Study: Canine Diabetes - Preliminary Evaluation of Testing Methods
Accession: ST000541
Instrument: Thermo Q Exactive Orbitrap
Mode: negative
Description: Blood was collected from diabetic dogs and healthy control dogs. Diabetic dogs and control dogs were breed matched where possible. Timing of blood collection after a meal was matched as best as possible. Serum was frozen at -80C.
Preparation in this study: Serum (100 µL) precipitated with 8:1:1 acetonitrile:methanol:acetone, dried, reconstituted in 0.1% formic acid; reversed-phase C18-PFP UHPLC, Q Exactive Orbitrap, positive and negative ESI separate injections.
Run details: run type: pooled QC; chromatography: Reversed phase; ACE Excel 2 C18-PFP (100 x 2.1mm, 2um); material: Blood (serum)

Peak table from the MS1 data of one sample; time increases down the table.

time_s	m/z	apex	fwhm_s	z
107	172.0245	3.1e5	3	-
107	185.0319	2.5e5	3	-
107	447.0282	2.1e5	4	-
107	142.0257	1.7e5	3	-
107	184.0238	1.4e5	4	-
107	89.0099	1.3e5	2	-
107	291.0219	1.1e5	1	-
107	82.9714	1.1e5	40	-
107	274.0187	1.0e5	2	-
107	503.0775	5.6e5	3	1
107	183.0155	3.2e5	4	-
107	268.0326	2.6e5	5	-
107	167.2450	1.9e5	2	-
107	433.0192	1.5e5	3	-
107	923.1463	1.5e5	1	2
107	306.9934	1.1e5	5	-
107	335.6891	9.8e4	1	-
107	397.0495	4.8e5	3	1
107	541.0250	3.9e5	3	-
107	525.0597	3.6e5	3	1
107	547.0423	2.4e5	3	1
107	126.0197	2.3e5	5	-
107	202.9977	1.2e5	6	-
108	693.0875	1.6e5	3	-
108	338.0576	1.5e5	3	-
108	615.0550	1.5e5	4	-
108	166.7979	1.5e5	1	-
108	277.9908	1.2e5	2	-
108	189.0027	5.2e5	5	-
108	266.9829	2.1e5	4	-
108	380.0168	1.3e5	3	-
108	92.0066	1.9e5	33	-
109	144.0300	1.0e5	3	-
109	286.9700	4.1e5	6	-
109	90.0272	1.2e5	29	-
109	235.0084	6.7e5	7	-
109	88.9651	2.0e5	6	-
109	224.9799	1.7e5	3	-
109	292.0775	1.4e5	3	-
110	257.9936	1.2e5	3	-
110	359.0483	1.0e5	3	-
111	100.9878	1.4e5	3	-
111	98.9555	1.3e5	14	-
112	130.0509	5.8e5	6	1
112	111.0087	3.5e5	4	1
112	118.9420	1.4e5	15	-
112	197.0397	7.5e5	4	-
112	302.9968	4.0e5	5	-
112	100.9878	1.7e5	2	-
114	145.0618	1.2e5	3	-
114	164.9474	1.4e5	15	-
114	314.8969	1.0e5	13	-
114	190.9284	2.6e5	21	-
115	208.9373	3.2e5	17	-
115	100.9879	1.4e5	3	-
115	151.0070	1.1e5	3	-
117	298.9167	2.5e5	19	-
117	173.0930	1.6e5	3	1
117	137.0355	1.0e5	4	-
117	116.0352	1.7e5	4	-
118	173.0454	1.1e5	5	-
118	278.9394	1.1e5	4	-
118	221.0542	3.5e5	4	1
118	171.0079	3.2e5	3	-
118	136.0282	2.2e5	3	-
119	137.0468	3.3e5	3	1
119	289.1053	1.7e5	3	-
119	100.9879	1.5e5	7	-
119	203.0186	3.6e5	3	-
119	271.0317	2.3e5	3	1
119	147.0299	1.7e5	3	-
119	197.0566	1.2e5	3	1
119	232.9744	2.0e5	21	-
119	265.0440	1.5e5	4	1
119	271.0067	1.0e5	4	-
119	283.0247	1.4e5	4	-
119	89.0097	2.1e5	22	-
120	89.0752	1.6e5	3	-
120	88.8989	1.4e5	4	-
121	161.0091	8.0e5	4	1
121	115.0036	1.5e5	4	-
122	164.9272	2.0e5	26	-
123	129.0194	2.9e5	4	-
124	92.0066	1.8e5	10	-
124	89.0752	1.5e5	3	-
125	100.9878	1.2e5	1	-
125	88.8990	1.2e5	2	-
125	215.0173	3.1e5	4	-
125	202.9640	1.3e5	3	-
126	147.0299	4.0e5	3	1
126	229.0691	1.8e5	3	-
126	232.9977	5.3e5	4	1
126	100.9879	1.4e5	2	-
126	160.9986	1.4e5	4	-
126	276.9876	1.7e5	4	1
127	221.0665	1.3e5	4	1
127	100.9878	1.4e5	1	-
128	183.9998	5.4e5	3	1
128	242.9433	1.5e5	26	-
130	100.9879	1.5e5	5	-
130	240.9277	1.2e5	24	-
131	72.9925	3.7e5	16	-
131	188.0563	3.3e5	3	-
131	147.0663	2.1e5	4	1
131	217.1191	9.8e4	2	1
131	145.0367	2.7e5	3	1
131	260.0450	2.4e5	4	1
131	276.0173	2.2e5	4	1
131	181.0133	9.9e4	3	-
131	133.0506	3.9e5	3	1
132	174.0771	1.7e5	4	1
132	88.8992	1.0e5	3	-
132	198.0383	1.6e5	3	1
132	89.0750	1.1e5	3	-
132	222.9913	1.7e5	11	-
132	88.0400	1.4e5	4	-
133	147.0299	8.1e5	4	1
133	160.8420	5.0e5	8	-
133	152.0466	1.1e5	4	-
134	162.8391	4.9e5	14	-
134	164.8360	1.5e5	8	-
134	100.9878	1.3e5	2	-
135	99.0084	1.4e5	2	-
135	188.0022	3.2e5	4	-
136	228.9963	5.2e5	3	-
136	185.0066	3.6e5	3	1
136	206.9886	1.2e5	3	-
136	121.0328	7.0e5	4	-
136	73.0289	4.4e5	4	1
136	257.0278	1.8e5	3	1
136	99.0085	1.7e5	3	-
136	174.9776	1.4e5	3	-
136	103.0146	1.1e5	13	-
136	139.0012	1.5e5	3	-
137	243.0484	2.3e5	3	1
138	276.9876	2.9e5	4	1
138	291.0397	2.5e5	3	-
139	229.0691	7.5e5	3	1
139	215.0732	2.4e5	3	1
139	202.9640	1.6e5	4	-
139	320.9774	1.4e5	4	-
139	215.0173	7.6e5	4	1
139	101.0242	2.9e5	5	-
139	143.0324	2.0e5	4	-
139	232.9978	5.5e5	5	1
139	160.9985	3.2e5	4	1
139	89.0752	1.1e5	2	-
139	202.9413	2.6e5	278	-
140	92.0066	1.9e5	22	-
144	146.9385	1.9e5	8	-
144	219.0134	1.2e5	4	-
145	88.9651	2.2e5	4	-
145	198.9363	1.5e5	9	-
147	241.0213	3.6e5	5	-
147	89.0752	9.9e4	2	-
147	89.0096	2.2e5	6	-
147	197.0678	3.0e5	4	-
148	178.9835	3.6e5	250	-
148	174.0770	2.9e5	4	1
148	276.0172	2.5e5	7	1
148	132.9950	2.1e5	5	-
148	100.9879	1.6e5	29	-
148	72.9925	3.5e5	136	-
148	148.9545	2.4e5	10	-
148	210.9722	1.2e5	5	-
148	130.0873	4.4e5	5	1
149	260.0450	2.8e5	6	-
149	198.0747	1.1e5	6	-
149	89.0751	1.3e5	3	-
150	164.8360	1.6e5	8	-
150	144.0301	1.0e5	5	-
150	160.8420	4.7e5	8	-
150	88.8989	1.0e5	2	-
150	162.8390	4.4e5	8	-
151	129.0558	1.3e5	8	-
151	117.0192	2.2e5	6	-
151	146.9466	1.8e5	301	-
151	129.0194	1.5e5	20	1
153	89.0749	1.0e5	2	-
154	89.0100	1.9e5	3	-
154	171.0411	1.6e5	4	-
154	188.0022	4.1e5	7	-
155	173.0090	3.6e5	17	-
156	89.0097	2.3e5	21	-
156	88.8990	1.0e5	1	-
156	92.0066	1.8e5	3	-
157	128.0717	3.2e5	5	1
157	155.0825	3.5e5	5	1
159	232.9026	2.8e5	247	-
161	88.9651	2.4e5	15	-
162	147.0663	1.5e5	8	-
162	188.9128	2.3e5	263	-
166	334.0608	2.4e5	4	-
166	305.0625	1.1e5	4	-
166	311.0495	1.5e5	4	1
166	357.0550	1.5e5	4	1
166	111.0197	1.3e5	5	-
167	100.9878	1.6e5	6	-
168	298.9166	2.6e5	43	-
169	225.0627	1.3e5	15	-
169	167.0461	6.5e5	5	-
171	137.0356	2.3e5	4	-
173	160.0437	2.7e5	5	-
175	89.0750	1.1e5	3	-
179	88.8992	9.9e4	2	-
181	92.0066	1.9e5	37	-
184	147.0663	1.2e5	5	-
185	161.0455	4.4e5	16	1
185	241.0214	1.2e5	4	1
185	151.0260	6.2e5	4	1
186	89.0095	2.2e5	11	-
186	115.0400	2.6e5	15	-
187	89.0753	1.3e5	4	-
188	172.0615	1.5e5	5	1
188	88.9650	2.3e5	6	-
189	265.0188	1.3e5	4	-
189	309.0087	2.9e5	4	1
189	315.0217	1.3e5	4	1
189	395.0702	1.3e5	3	1
190	166.0131	1.5e5	4	-
196	89.0751	1.1e5	1	-
197	92.0066	1.7e5	2	-
198	89.0752	1.3e5	4	-
199	88.9652	2.3e5	12	-
199	117.9863	2.8e5	241	-
199	210.9721	2.1e5	6	-
199	354.0142	1.7e5	6	-
199	231.1348	1.4e5	3	1
199	316.0415	1.3e5	7	1
199	288.9496	1.0e5	6	1
199	145.0506	1.0e5	10	-
200	133.0142	6.0e5	8	-
200	89.0096	2.3e5	10	-
200	198.0771	1.2e5	4	-
200	132.9950	3.7e5	5	-
200	100.9878	2.5e5	9	-
200	384.1256	2.2e5	4	1
200	224.0563	1.4e5	5	1
200	325.9968	1.1e5	6	-
200	242.0669	5.0e5	4	1
200	186.0866	2.4e5	4	-
200	292.0438	1.2e5	5	1
200	310.0244	3.3e5	6	-
200	196.0615	1.2e5	5	-
200	445.0927	1.1e5	4	1
201	238.0251	2.1e5	6	-
201	92.0066	1.9e5	10	-
201	201.9686	1.6e5	259	-
205	121.0295	1.8e5	24	-
206	89.0093	2.2e5	5	-
206	144.0666	1.4e5	7	1
208	88.8991	1.2e5	4	-
211	89.0105	2.1e5	5	-
214	197.0678	1.8e5	4	-
216	191.0561	4.0e5	5	-
217	92.0066	1.9e5	10	-
217	129.0194	3.2e5	10	-
217	161.0456	1.1e5	5	-
217	237.0615	9.9e4	5	-
217	259.0432	1.1e5	4	-
217	175.0611	1.0e5	5	-
218	322.8977	1.9e5	238	-
218	115.0400	4.4e5	5	1
218	145.0506	4.4e5	11	-
219	92.0066	1.8e5	3	-
220	100.9879	1.6e5	19	-
221	89.0097	2.3e5	14	-
232	88.9666	1.8e5	3	-
232	89.0099	2.3e5	5	-
233	334.9208	1.3e5	242	-
233	92.0066	1.9e5	22	-
235	88.9651	2.4e5	4	-
236	167.0209	1.9e5	5	1
238	88.9654	2.3e5	7	-
238	100.9878	1.5e5	5	-
243	89.0747	1.5e5	2	-
244	88.8994	1.3e5	3	-
247	260.0232	5.4e5	9	-
248	88.8987	1.2e5	1	-
248	89.0750	1.2e5	2	-
250	196.9205	1.1e5	154	-
251	89.0099	2.4e5	8	-
252	89.0750	1.2e5	3	-
253	100.9879	1.6e5	14	-
253	88.8993	1.0e5	2	-
254	216.9299	1.6e5	259	-
256	89.0099	2.4e5	20	-
257	198.9363	1.7e5	173	-
257	100.9879	1.5e5	5	-
258	88.9653	2.4e5	12	-
259	89.0751	1.0e5	2	-
260	143.0349	9.9e4	5	-
266	89.0237	5.8e5	113	-
269	100.9879	1.5e5	9	-
270	150.9627	1.0e5	264	-
272	89.0752	1.3e5	2	-
276	92.0066	1.9e5	10	-
277	232.9744	2.7e5	17	-
277	89.0098	2.4e5	9	-
278	89.0750	1.2e5	2	-
278	88.8992	1.0e5	3	-
278	382.0988	6.0e5	8	-
279	222.9357	1.3e5	226	-
280	162.8390	3.5e5	14	1
280	100.9879	1.6e5	50	-
280	204.9795	1.8e5	78	-
280	160.8420	3.7e5	12	-
281	298.9166	2.8e5	116	-
282	92.0066	1.8e5	8	-
283	89.0100	2.1e5	2	-
283	89.0751	1.3e5	2	-
284	88.8989	9.9e4	3	-
287	89.0099	2.3e5	4	-
288	88.9653	2.6e5	6	-
288	92.0066	1.7e5	1	-
289	89.0098	2.3e5	11	-
292	197.0566	1.9e5	7	-
292	89.0750	1.2e5	4	-
292	186.9648	2.2e5	255	-
293	117.0557	2.2e5	6	-
294	88.8993	1.1e5	3	-
294	232.0282	1.3e5	6	-
295	262.9355	5.3e5	274	-
299	88.9655	2.5e5	9	-
299	92.0066	1.9e5	23	-
301	89.0751	1.1e5	6	-
301	240.9277	1.4e5	173	-
302	228.9599	4.0e5	255	-
302	84.9903	1.9e5	301	-
302	128.9805	1.0e5	258	-
302	89.0102	2.3e5	12	-
303	307.9289	1.0e5	250	-
305	88.9658	2.0e5	3	-
306	310.0792	1.5e5	7	-
307	172.9404	2.7e5	273	-
308	218.9457	5.5e5	271	-
310	89.0748	1.1e5	3	-
310	88.8992	1.0e5	2	-
313	88.9657	2.4e5	11	-
313	92.0066	1.8e5	2	-
316	312.9424	3.4e5	263	-
316	117.0557	1.2e5	7	-
317	89.0103	2.2e5	8	-
318	88.9657	2.4e5	9	-
318	222.9469	1.1e5	252	-
320	89.0756	9.9e4	1	-
322	418.9028	2.2e5	257	-
323	161.9866	6.6e5	16	-
325	181.0367	1.2e5	6	-
326	89.0749	1.2e5	2	-
327	100.9879	1.6e5	21	-
327	88.8992	1.1e5	3	-
327	182.0458	5.5e5	6	-
329	92.0066	2.0e5	18	-
330	89.0097	2.5e5	10	-
334	88.9652	2.4e5	11	-
341	89.0101	2.2e5	6	-
341	100.9879	1.3e5	9	-
341	92.0066	1.9e5	7	-
345	117.0557	6.4e5	6	1
349	75.0082	1.4e5	21	-
351	88.9656	1.9e5	10	-
351	245.1141	1.0e5	5	1
352	100.9879	1.2e5	3	-
354	92.0066	1.8e5	8	-
356	92.0066	1.8e5	3	-
356	89.0098	1.8e5	5	-
357	229.0328	2.4e5	5	1
357	247.0132	2.2e5	5	-
357	175.0142	1.4e5	5	-
357	115.0401	1.3e5	5	-
357	185.0430	5.9e5	5	-
357	161.0455	1.2e5	6	-
359	146.0096	1.1e5	57	-
359	148.0251	1.5e5	55	-
360	131.0349	2.3e5	5	1
360	147.0663	1.4e5	4	-
360	92.0250	1.4e5	12	-
361	146.9611	3.1e5	317	1
361	92.0066	1.9e5	9	-
362	92.0250	1.5e5	1	-
362	303.0833	1.5e5	3	1
362	257.0779	1.4e5	3	1
363	89.0099	1.5e5	3	-
364	92.0250	1.6e5	3	-
366	267.0733	6.3e5	2	1
366	92.0250	1.7e5	1	1
367	208.0647	5.3e5	6	1
367	190.9284	2.9e5	171	1
368	180.0526	1.4e5	3	1
369	146.9385	1.9e5	171	-
369	92.0250	1.7e5	3	1
369	89.0098	1.4e5	17	-
369	99.0197	1.1e5	15	-
370	92.0066	1.9e5	6	-
371	271.0318	2.8e5	3	1
372	159.0662	2.7e5	3	1
373	169.0982	4.9e5	3	1
373	142.0873	3.5e5	3	1
373	88.9665	1.1e5	3	-
